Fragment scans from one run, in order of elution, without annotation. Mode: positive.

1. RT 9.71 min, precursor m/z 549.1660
<peaks>
144.9871|134
187.0027|99
244.9598|132
266.9173|115
267.8896|102
282.3250|97
300.1945|111
301.2239|95
304.9854|90
326.1744|118
357.2691|95
371.2274|99
385.1815|1000
386.1840|323
387.1707|127
407.8632|127
409.1131|113
467.1965|95
467.2711|115
509.2989|132
510.2945|92
546.4005|129
</peaks>

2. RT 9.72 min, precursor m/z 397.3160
<peaks>
83.9784|592
149.0169|605
153.0604|724
173.0218|566
183.0102|540
184.8847|553
200.0160|671
239.2341|592
243.0354|540
251.0270|579
257.0202|685
267.0469|579
269.0216|526
281.0665|526
293.0330|566
315.1040|1000
316.1957|540
330.8090|724
339.1581|566
353.2919|618
375.1530|618
378.0280|579
</peaks>

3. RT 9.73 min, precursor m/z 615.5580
<peaks>
186.9998|755
187.1140|1000
266.8975|877
279.2691|807
281.3065|737
288.9387|877
308.8810|912
310.3321|877
319.1836|719
348.8840|719
353.0378|948
371.1604|719
385.1755|843
429.2688|807
530.4035|719
531.2476|825
531.3530|860
531.3942|755
532.2368|737
532.3022|825
533.3442|772
561.5469|755
</peaks>

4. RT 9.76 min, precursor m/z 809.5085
<peaks>
76.9794|107
100.9273|83
107.0716|73
121.0113|73
131.0593|96
132.0661|88
137.0392|76
147.0933|1000
147.1309|74
148.0969|274
148.1240|83
149.0961|105
176.1277|78
211.9883|78
226.9697|76
269.0063|86
336.9283|80
337.9877|88
383.1727|102
383.4374|69
736.5159|80
806.6157|80
</peaks>

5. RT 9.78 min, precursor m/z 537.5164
<peaks>
104.9992|127
129.9334|103
129.9901|108
132.9932|124
148.0948|101
175.1183|103
182.2284|106
184.8899|385
186.9988|160
211.9998|110
228.1936|103
238.1131|108
243.9169|101
281.3040|106
282.2812|1000
283.2858|153
291.8839|122
299.3090|150
371.1656|160
373.1648|155
457.3559|155
501.1611|106
</peaks>

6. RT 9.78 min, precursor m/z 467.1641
<peaks>
107.9644|94
142.9413|88
144.9440|84
147.0922|102
184.8944|186
215.0017|69
282.2707|92
286.9077|84
297.9557|69
303.1891|69
303.2237|77
323.3685|88
324.8434|75
326.8248|90
383.1902|392
383.2426|77
384.1915|140
385.1812|1000
386.1819|209
387.1789|205
388.1869|132
434.4183|69
</peaks>

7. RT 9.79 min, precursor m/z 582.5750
<peaks>
125.8673|54
147.0874|64
148.0900|69
174.0226|76
224.8714|54
227.2004|55
281.3013|303
282.2825|1000
283.2906|224
284.2496|60
297.1256|57
299.3107|444
300.3095|203
310.3114|59
325.3063|55
371.1546|58
398.8851|57
442.3289|55
501.2768|54
536.5321|63
537.5427|277
538.5419|60
</peaks>

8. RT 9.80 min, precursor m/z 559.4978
<peaks>
184.8894|579
186.8909|645
226.9842|539
228.9989|1000
230.9772|632
266.8908|566
266.9362|619
294.0037|553
302.3581|619
311.8821|711
315.1884|579
347.1476|592
351.2016|619
399.1823|553
403.2055|961
453.3281|553
460.2770|566
479.3693|619
536.2870|592
552.1006|579
557.0787|539
557.5066|829
</peaks>

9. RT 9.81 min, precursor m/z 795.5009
<peaks>
130.1576|107
133.0766|1000
134.0831|242
137.1134|65
175.1254|76
186.9942|107
284.8125|65
379.9633|61
385.2064|71
386.2296|68
393.0951|61
414.2203|56
465.8020|89
489.2873|59
521.0253|65
552.1194|65
633.1491|146
635.1559|75
635.2070|58
662.9741|69
665.3879|58
685.4178|62
</peaks>

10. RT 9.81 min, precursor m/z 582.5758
<peaks>
107.0754|41
184.8989|44
207.1458|49
247.9424|43
255.2410|42
280.2634|50
281.2965|282
282.2820|1000
283.2838|205
283.3345|46
284.2964|47
299.3065|430
299.3473|58
300.3122|151
339.1102|42
385.1947|47
415.2449|50
419.8732|54
537.5389|203
538.5366|191
539.5513|59
552.3857|51
</peaks>

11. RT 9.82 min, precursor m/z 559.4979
<peaks>
128.9624|550
132.0749|600
173.0111|550
184.8844|950
187.0008|563
197.0401|575
211.1316|638
224.9782|550
227.1938|638
228.9838|575
253.0345|675
266.8972|638
293.9934|588
405.7085|575
463.1782|638
473.3723|700
487.7839|600
529.3373|588
551.1010|725
557.0973|563
557.4327|638
557.5012|1000
</peaks>

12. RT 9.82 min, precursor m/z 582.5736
<peaks>
109.0953|42
141.1667|41
182.9027|41
187.0039|52
248.8857|44
266.9037|40
280.2643|45
281.2966|226
282.2808|1000
282.3399|89
283.2239|61
283.2841|231
299.3060|489
300.3088|154
359.1991|45
519.5163|71
537.5314|271
537.7108|43
538.4026|44
538.5458|120
580.1542|44
580.9003|45
</peaks>

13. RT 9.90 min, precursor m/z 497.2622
<peaks>
137.1278|136
186.9920|147
190.9722|128
203.8993|155
235.0546|136
288.8919|162
304.2672|158
319.0741|158
324.9840|136
350.0222|128
357.1416|140
359.2115|158
377.0936|170
385.1541|147
413.2264|177
441.2167|1000
442.2233|242
442.2791|140
443.2224|298
445.5177|136
461.2430|181
495.1785|132
</peaks>

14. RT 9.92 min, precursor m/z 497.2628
<peaks>
72.9862|92
107.9623|97
184.8885|155
188.0021|100
250.0610|100
254.0737|124
278.9272|95
309.1156|113
309.1495|97
318.0339|95
343.1509|108
358.1831|150
369.3409|103
370.3123|108
385.1319|245
398.3214|108
408.4337|92
412.3050|97
441.2167|1000
442.2207|450
488.7474|116
492.8842|105
</peaks>

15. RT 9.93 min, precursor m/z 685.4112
<peaks>
133.0735|36
143.8877|31
284.8131|28
334.2616|32
357.1451|33
391.2686|28
436.7881|31
481.4070|32
497.2807|50
519.2635|1000
520.2640|402
520.3569|31
521.2662|114
523.2529|31
571.6962|30
600.5170|30
601.2739|64
602.2753|67
609.0507|29
627.0104|30
683.2722|55
683.4328|45
</peaks>

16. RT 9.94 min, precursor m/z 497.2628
<peaks>
133.0804|222
186.9973|208
206.9144|204
227.1254|218
245.7683|190
251.0714|199
252.9718|185
255.0668|218
294.8983|194
301.2083|199
355.0474|204
369.2970|644
370.3024|764
385.1614|255
413.2693|190
413.3322|227
420.3264|190
428.0589|250
441.2147|1000
442.2307|468
464.2455|218
494.5695|292
</peaks>

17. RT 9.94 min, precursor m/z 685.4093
<peaks>
132.0683|38
147.0957|36
186.9918|46
197.0797|45
251.1501|38
335.1711|52
343.0920|46
357.1543|45
380.8560|38
399.1592|37
478.1793|35
519.2614|1000
519.4047|41
520.2636|295
521.2742|130
541.6155|35
552.3373|39
609.8508|38
615.4127|37
671.4352|46
683.2485|61
683.4573|53
</peaks>

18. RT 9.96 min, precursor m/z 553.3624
<peaks>
104.9911|145
184.8922|168
191.0134|159
196.9932|159
271.2820|139
281.3069|136
282.2817|374
293.9907|125
304.9958|142
314.8891|128
326.8465|122
371.1613|145
391.2726|183
471.2393|1000
472.2440|357
473.2425|142
510.7601|142
550.6279|368
551.1164|159
551.3525|191
551.6333|159
551.6907|130
</peaks>

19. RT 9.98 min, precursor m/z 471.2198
<peaks>
122.1031|540
142.9378|1000
144.9297|554
149.1301|527
184.8877|622
210.1537|784
211.9825|608
221.0293|554
275.1606|581
301.8299|595
309.1076|568
309.1356|527
311.1142|595
335.0984|743
367.2611|554
386.1953|689
391.1350|798
391.2722|540
393.2182|540
426.3204|662
469.3483|595
469.3848|676
</peaks>

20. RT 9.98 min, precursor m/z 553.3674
<peaks>
142.9375|437
163.0420|447
177.1108|456
197.1970|573
244.8558|466
259.0938|515
266.8963|456
267.2846|485
282.2776|874
299.0621|437
305.0028|515
313.1815|573
313.3279|466
369.2722|437
385.1783|515
386.0390|447
417.8595|466
429.3065|631
510.3629|796
550.6251|922
551.3531|815
551.6306|1000
</peaks>

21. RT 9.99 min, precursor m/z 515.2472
<peaks>
104.9933|992
129.9907|414
142.9382|829
147.0925|422
151.9702|341
176.1330|366
184.8982|1000
185.8922|691
186.9938|805
187.0245|341
244.9523|341
251.1250|341
251.1597|366
267.9352|431
291.8772|390
305.1368|406
349.9067|341
370.1096|374
396.3237|349
435.2999|731
513.3773|715
513.4169|504
</peaks>

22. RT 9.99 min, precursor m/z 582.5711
<peaks>
108.0802|84
129.9856|90
164.9188|116
231.9641|100
256.1542|86
281.2945|306
282.2828|1000
283.2802|224
296.3310|80
299.3075|378
300.3119|184
316.9887|92
457.3503|651
459.3698|90
500.9921|78
501.3713|263
531.6196|78
536.5139|82
537.5511|263
537.6061|100
538.5477|163
543.9089|100
</peaks>

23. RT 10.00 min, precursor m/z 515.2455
<peaks>
104.9936|362
142.9406|858
147.0955|688
175.0262|319
184.8892|745
186.9964|568
187.9502|341
246.9356|319
291.1301|376
349.2670|319
349.8470|333
361.1894|653
362.1970|461
367.8328|397
391.2961|369
417.2669|333
438.2980|341
503.2466|341
504.2573|347
512.3341|347
513.3933|1000
513.4077|326
</peaks>

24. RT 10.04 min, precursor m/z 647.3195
<peaks>
147.1021|678
175.1275|632
185.8815|483
190.9421|448
245.8278|494
294.2058|529
318.9854|460
369.8038|483
373.9069|621
373.9992|586
421.0692|494
455.3513|724
481.2592|460
485.1145|494
498.2994|885
500.2983|471
527.3912|804
562.4250|494
603.8652|483
605.9487|483
619.3414|483
645.4926|1000
</peaks>

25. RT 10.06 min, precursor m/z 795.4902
<peaks>
46.9966|88
119.0656|63
129.9878|95
132.9816|83
133.0765|1000
133.1019|77
134.0808|120
135.0860|58
217.1087|69
269.0136|58
431.8482|71
445.0054|71
466.8156|71
519.2440|69
604.4560|63
633.0313|75
686.4371|91
686.4736|122
732.1614|79
733.5072|67
765.1981|79
793.5040|79
</peaks>

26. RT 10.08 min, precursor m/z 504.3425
<peaks>
65.9390|75
129.9945|73
182.8328|69
184.8956|125
186.9983|89
199.0441|78
235.0530|208
259.1287|83
291.1173|458
292.1269|86
334.8760|83
347.1794|1000
348.1834|237
348.2455|95
348.9361|72
393.1941|69
403.2431|384
404.2454|148
459.3027|102
459.3356|187
501.3828|124
502.3763|131
</peaks>

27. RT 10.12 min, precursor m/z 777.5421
<peaks>
93.9650|284
119.0577|1000
164.9210|284
184.8900|404
244.9580|319
255.0442|298
269.9795|291
270.9541|319
284.9872|333
293.9902|305
321.2081|369
359.1843|369
383.0318|348
406.3455|348
429.8127|376
492.8083|284
554.8751|432
557.0601|291
565.1290|305
708.3163|291
774.3445|369
775.1970|419
</peaks>

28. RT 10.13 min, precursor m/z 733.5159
<peaks>
186.9922|875
190.9361|697
244.9954|732
257.0680|858
284.8328|1000
348.2119|679
373.9482|607
375.2183|661
390.3285|982
413.2901|625
432.8606|804
451.7926|643
473.1520|679
485.2534|768
519.2747|643
539.4371|697
567.1210|750
569.3821|661
653.1088|732
677.3212|715
709.8255|929
731.5201|822
</peaks>

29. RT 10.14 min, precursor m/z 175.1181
<peaks>
46.0092|26
50.0750|27
62.9601|30
68.8946|24
82.0164|27
82.9683|30
100.9773|24
111.8673|30
119.0598|128
120.0556|25
131.0606|354
131.9868|26
132.0692|1000
133.0730|150
145.0777|225
146.0850|42
147.0948|34
158.0921|42
159.0957|46
160.0952|36
172.9829|24
173.1137|37
</peaks>

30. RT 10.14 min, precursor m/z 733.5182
<peaks>
184.9662|787
273.2476|702
323.1541|723
343.2248|702
362.3124|766
371.1778|702
386.1916|702
519.2627|723
546.3978|1000
564.9270|809
569.1367|873
570.1286|702
586.4493|745
614.7966|936
617.0125|958
632.4252|851
648.5697|787
650.4449|894
651.5865|723
677.5038|745
728.5612|723
730.7098|851
</peaks>

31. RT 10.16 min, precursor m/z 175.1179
<peaks>
75.0635|21
91.8930|21
104.0524|21
105.0931|22
119.0614|55
131.0616|339
132.0694|1000
133.0720|91
145.0775|159
146.0835|65
158.0859|20
159.0952|64
160.1030|91
173.1096|30
</peaks>

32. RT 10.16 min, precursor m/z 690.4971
<peaks>
133.0875|364
184.8960|379
233.1774|300
328.8629|278
378.2610|343
456.4003|314
483.2552|400
519.2609|336
530.2320|336
555.6313|321
567.1465|300
605.4206|300
606.4779|286
607.5166|286
627.5593|314
637.9940|357
639.8387|300
684.5537|293
686.7910|307
687.4509|1000
687.5131|450
688.4410|357
</peaks>

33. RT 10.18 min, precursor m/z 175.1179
<peaks>
50.0173|21
51.9299|30
75.9551|22
78.0563|24
87.9891|21
95.0207|21
107.1086|22
119.0596|64
130.8668|22
131.0610|281
132.0690|1000
133.0737|114
145.0768|192
146.0831|47
147.0921|31
159.0918|29
160.1133|41
161.0953|22
173.1084|38
</peaks>

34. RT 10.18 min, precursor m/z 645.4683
<peaks>
174.1434|329
176.1304|400
183.1370|293
184.8877|314
188.1412|321
215.0102|329
237.9843|357
269.0431|329
295.0556|364
331.9716|293
343.1732|321
382.9548|329
435.1358|307
485.3683|657
497.2817|479
498.2657|372
565.4456|543
565.5841|321
605.0627|336
607.9669|307
625.3338|321
643.4757|1000
</peaks>

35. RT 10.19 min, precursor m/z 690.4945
<peaks>
130.1489|126
186.9979|147
229.2072|204
255.0669|165
268.9062|133
287.1403|151
288.1454|126
330.2094|130
355.0814|158
408.7595|137
409.1737|140
465.9054|137
510.4952|165
572.8858|130
587.2923|158
607.4008|193
651.0383|204
686.4359|144
686.4932|147
687.4430|1000
688.4534|288
688.5346|154
</peaks>

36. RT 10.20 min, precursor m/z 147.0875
<peaks>
104.0472|39
119.0611|122
131.0608|506
132.0694|1000
133.0725|42
</peaks>

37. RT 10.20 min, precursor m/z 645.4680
<peaks>
170.0970|636
269.0105|532
291.1235|584
369.1844|559
394.0468|545
396.1299|649
426.0619|675
430.9811|623
497.2862|948
497.3579|636
498.2793|1000
519.2669|675
554.8716|584
561.3970|584
565.4375|584
566.1139|571
579.4180|766
583.4769|559
585.5394|571
643.4794|559
643.5524|571
643.5909|545
</peaks>

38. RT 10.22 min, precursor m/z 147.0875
<peaks>
104.0493|67
119.0595|103
120.0650|24
131.0613|361
132.0693|1000
133.0726|76
</peaks>

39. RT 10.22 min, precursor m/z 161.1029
<peaks>
80.0295|66
88.0433|63
95.8737|60
98.9434|49
104.0519|63
105.0584|73
119.0608|124
120.0767|66
131.0603|525
131.9383|45
132.0183|69
132.0688|1000
133.0724|118
137.9955|63
145.0784|216
146.0895|144
147.0816|181
148.1169|90
159.0876|51
</peaks>

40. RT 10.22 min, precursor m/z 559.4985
<peaks>
133.0806|24
197.0828|25
430.3295|23
472.0900|22
478.8978|24
519.2609|29
556.8225|20
557.4412|1000
</peaks>

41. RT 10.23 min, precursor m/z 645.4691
<peaks>
104.9892|448
129.9903|667
133.0875|396
159.0625|563
171.0686|448
176.1305|438
289.9138|531
293.9979|396
301.2709|490
403.1427|531
424.8400|417
453.0629|500
453.1518|406
455.2454|406
497.2785|1000
498.2737|771
507.9513|583
562.4003|542
565.1199|531
565.4523|583
604.3396|542
643.4593|448
</peaks>

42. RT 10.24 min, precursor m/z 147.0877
<peaks>
104.0505|38
119.0616|97
120.0632|24
131.0612|542
132.0685|1000
133.0710|75
</peaks>

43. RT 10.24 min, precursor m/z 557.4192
<peaks>
130.9943|703
140.9570|890
150.9425|719
162.9914|734
166.9503|719
200.0643|828
247.9150|844
255.2385|922
281.9179|875
286.9789|781
332.2147|890
336.8520|766
365.1191|703
366.6863|703
419.8501|1000
473.3568|781
478.8499|906
478.8788|844
497.2962|719
501.4111|844
519.2488|703
520.2466|797
</peaks>

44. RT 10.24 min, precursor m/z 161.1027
<peaks>
46.9066|61
71.0489|46
73.0713|64
74.9894|45
85.8901|45
92.0475|48
118.0524|57
119.0632|48
120.0616|51
120.0769|46
121.0923|75
130.0741|55
131.0624|437
131.9908|54
132.0702|1000
133.0724|61
133.1058|71
133.8479|26
145.0751|275
146.0858|138
147.0826|62
149.1264|33
</peaks>

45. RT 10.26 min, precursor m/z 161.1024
<peaks>
64.0711|92
67.0679|72
100.9892|53
104.0355|62
118.0479|47
119.0564|103
126.1620|51
130.0604|68
131.0614|447
132.0685|1000
133.0788|82
144.0735|56
145.0764|217
146.0857|225
147.1043|61
</peaks>

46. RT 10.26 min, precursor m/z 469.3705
<peaks>
171.1022|412
175.0367|635
184.8944|471
192.1033|612
210.0269|624
211.9911|483
257.7352|412
301.1497|518
303.1164|518
306.1743|447
315.1962|565
330.1443|565
337.1947|424
385.1734|1000
404.7888|576
407.9436|435
409.1132|412
409.1414|424
427.2406|435
455.1811|447
467.2669|435
467.3330|671
</peaks>

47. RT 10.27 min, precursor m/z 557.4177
<peaks>
187.0000|500
189.0178|595
204.9198|572
250.8792|691
259.2603|536
262.1081|572
281.0968|595
322.9181|500
323.8156|619
343.2504|536
350.8893|607
360.8489|607
394.8365|1000
419.1938|607
419.8944|619
472.1196|583
475.3224|607
479.8550|524
495.0366|500
519.2561|595
552.7328|583
555.8790|643
</peaks>

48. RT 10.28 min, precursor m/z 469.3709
<peaks>
122.1028|490
158.1405|510
162.1366|562
184.8838|448
185.1715|583
196.2234|406
217.0383|573
273.1420|562
275.7610|458
277.0041|469
278.9403|385
284.0717|604
304.9782|427
313.2536|458
316.3156|479
319.1837|416
325.1120|573
325.7578|396
346.7850|448
385.1742|1000
410.1593|406
459.1178|583
</peaks>

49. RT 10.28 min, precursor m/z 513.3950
<peaks>
122.0964|550
129.9854|562
135.0051|625
147.0905|1000
148.0972|575
175.1313|612
184.8911|637
186.9944|587
203.1188|550
224.8801|612
236.9880|637
247.9802|587
250.0073|550
284.8162|537
291.8837|700
326.8318|550
371.1747|537
371.2769|575
383.1411|688
394.0226|637
498.7552|575
511.3665|562
</peaks>

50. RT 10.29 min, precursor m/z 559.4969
<peaks>
104.9889|163
129.9913|361
130.9872|182
147.0077|169
214.9661|130
240.1517|130
258.0255|179
282.2914|127
361.1961|133
369.0082|176
415.2777|140
421.7542|169
451.2437|147
477.3053|160
481.1671|133
496.8828|143
519.2468|215
520.2681|186
526.4734|156
539.0542|192
557.4390|1000
557.5441|251
</peaks>

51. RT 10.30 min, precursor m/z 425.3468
<peaks>
104.9933|759
123.1118|1000
147.0515|638
182.0785|672
192.7905|586
239.0687|655
257.0401|707
261.1179|689
269.0435|620
281.1140|655
284.8069|620
314.1948|931
325.9519|603
327.2174|741
340.3246|655
343.1319|672
343.2362|620
371.1514|776
385.1713|603
386.1842|724
423.1894|707
423.3454|707
</peaks>

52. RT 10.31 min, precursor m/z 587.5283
<peaks>
132.9889|922
175.1212|824
184.8890|745
251.1380|686
300.9121|726
305.3784|686
321.1842|667
343.2289|745
347.1711|784
378.8878|706
418.0065|804
441.2931|863
479.3027|902
480.1477|824
527.8947|961
539.5405|1000
541.5794|686
549.1816|824
549.8995|667
583.0550|745
584.4628|686
585.4076|863
</peaks>

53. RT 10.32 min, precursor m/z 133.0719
<peaks>
46.9394|192
92.0483|1000
105.0536|250
118.0548|212
118.0763|115
119.0643|274
123.8832|361
131.0604|457
</peaks>

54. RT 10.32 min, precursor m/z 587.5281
<peaks>
130.1628|715
161.0174|699
185.8845|667
210.0274|635
237.0042|746
250.8957|635
254.9818|667
274.1825|603
300.2987|603
441.2811|635
467.3971|715
519.2681|746
529.9273|683
530.4525|619
530.8785|683
543.1546|619
545.1400|635
549.0145|1000
572.5064|699
581.0886|619
584.5211|603
585.4020|683
</peaks>

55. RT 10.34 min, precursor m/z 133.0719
<peaks>
80.0134|307
88.0133|366
92.0492|1000
92.0684|268
94.0443|288
104.0538|327
106.0595|588
107.0695|353
117.0518|379
118.0519|555
125.8563|307
127.9846|242
131.0634|510
131.0807|386
</peaks>

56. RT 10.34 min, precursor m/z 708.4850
<peaks>
151.0670|68
383.1376|66
439.2050|171
440.2107|76
441.2049|83
495.2679|783
496.2709|151
497.2685|126
497.2933|173
551.3267|1000
552.3312|398
553.3414|105
607.3942|760
608.3967|456
608.4769|97
609.3933|109
624.6081|64
663.2980|82
663.4572|749
664.4572|556
665.4733|78
706.4586|125
</peaks>

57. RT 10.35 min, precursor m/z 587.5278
<peaks>
172.9776|667
184.9797|788
189.0507|712
195.1194|712
235.0576|712
244.9773|833
315.1964|742
331.2184|1000
345.0324|591
421.1914|591
504.0235|576
505.3772|560
513.1496|848
527.2501|682
528.4609|621
543.1164|591
547.8956|591
570.3138|697
585.3760|591
585.4517|606
585.5388|545
585.8813|591
</peaks>

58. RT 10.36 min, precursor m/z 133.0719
<peaks>
63.9980|395
92.0481|1000
117.0542|369
118.0525|834
119.0787|544
121.0835|290
131.0261|465
131.0603|439
131.1012|553
</peaks>

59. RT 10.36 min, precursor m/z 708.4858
<peaks>
242.2491|45
383.1512|47
439.2094|199
440.2059|46
495.2659|690
496.2665|221
497.2594|38
497.2845|77
514.3079|38
520.2735|70
548.9900|38
551.3281|1000
552.3326|317
553.3416|121
607.3911|765
608.3964|398
609.4045|58
610.4186|42
663.4558|542
664.4583|319
665.4551|109
706.5408|67
</peaks>

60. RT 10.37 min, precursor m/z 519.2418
<peaks>
103.9950|259
121.1032|304
147.0972|282
164.8703|267
175.1105|304
183.2097|334
184.8935|704
225.0774|237
240.1952|282
251.0495|274
252.1504|237
310.3256|371
337.0087|311
357.1469|356
371.1676|326
382.0215|274
383.1689|230
413.2345|244
434.9783|282
438.1819|385
443.3336|393
517.3766|1000
</peaks>

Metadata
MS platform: impact
Material: sea spray aerosol
Extract: aerosol headspace collection
Method: injection 10 uL
Title: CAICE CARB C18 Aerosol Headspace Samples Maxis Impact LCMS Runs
